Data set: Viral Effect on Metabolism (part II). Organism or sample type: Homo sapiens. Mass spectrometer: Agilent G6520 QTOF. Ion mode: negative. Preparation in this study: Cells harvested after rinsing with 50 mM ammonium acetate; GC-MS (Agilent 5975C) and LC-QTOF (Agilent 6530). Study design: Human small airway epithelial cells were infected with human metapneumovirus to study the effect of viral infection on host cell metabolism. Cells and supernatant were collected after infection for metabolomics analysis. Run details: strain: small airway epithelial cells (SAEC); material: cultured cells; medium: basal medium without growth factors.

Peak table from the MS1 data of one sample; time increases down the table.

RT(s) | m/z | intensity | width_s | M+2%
2027 | 307.013 | 1.5e3 | 7 | -
2027 | 383.119 | 1.1e3 | 57 | -
2027 | 316.063 | 1.0e3 | 48 | -
2028 | 210.922 | 1.2e3 | 9 | -
2029 | 307.017 | 1.7e3 | 9 | -
2029 | 341.029 | 1.4e3 | 49 | -
2029 | 388.814 | 1.0e3 | 50 | -
2029 | 196.993 | 1.0e3 | 8 | -
2033 | 448.260 | 1.2e3 | 6 | -
2033 | 116.999 | 9.9e2 | 41 | -
2036 | 121.031 | 2.0e3 | 15 | -
2036 | 312.986 | 1.5e3 | 27 | -
2037 | 186.974 | 1.2e3 | 76 | -
2039 | 344.990 | 1.2e3 | 8 | -
2039 | 276.049 | 9.7e2 | 29 | -
2040 | 414.256 | 9.7e2 | 12 | -
2041 | 250.035 | 1.1e3 | 8 | -
2043 | 119.135 | 1.3e3 | 24 | -
2045 | 263.102 | 1.0e3 | 38 | -
2045 | 197.000 | 9.8e2 | 6 | -
2048 | 188.940 | 1.2e3 | 83 | -
2049 | 307.011 | 1.9e3 | 15 | -
2049 | 116.999 | 1.2e3 | 39 | -
2051 | 248.053 | 1.6e3 | 18 | -
2052 | 248.049 | 1.7e3 | 12 | -
2052 | 210.925 | 1.2e3 | 31 | -
2056 | 205.160 | 1.0e3 | 18 | -
2057 | 365.263 | 1.4e3 | 69 | -
2057 | 269.046 | 1.2e3 | 13 | -
2057 | 269.249 | 1.2e3 | 11 | -
2058 | 265.148 | 1.9e3 | 74 | -
2059 | 271.014 | 1.3e3 | 17 | -
2060 | 244.988 | 1.1e3 | 8 | -
2060 | 287.101 | 1.0e3 | 12 | -
2066 | 248.053 | 1.6e3 | 6 | -
2066 | 352.040 | 1.1e3 | 7 | -
2066 | 257.045 | 1.0e3 | 44 | -
2068 | 448.264 | 1.3e3 | 39 | -
2069 | 248.048 | 1.7e3 | 16 | -
2072 | 344.988 | 1.3e3 | 33 | -
2073 | 265.149 | 1.8e3 | 14 | -
2073 | 287.104 | 1.1e3 | 7 | -
2075 | 196.996 | 1.3e3 | 38 | -
2079 | 174.955 | 1.5e3 | 17 | -
2080 | 210.928 | 1.1e3 | 5 | -
2082 | 291.099 | 1.5e3 | 46 | -
2084 | 301.072 | 9.7e2 | 14 | -
2086 | 194.985 | 1.4e3 | 19 | -
2086 | 416.271 | 1.1e3 | 12 | -
2086 | 134.973 | 1.0e3 | 19 | -
2087 | 276.049 | 1.1e3 | 36 | -
2089 | 444.972 | 1.9e3 | 204 | -
2089 | 347.017 | 1.1e3 | 7 | -
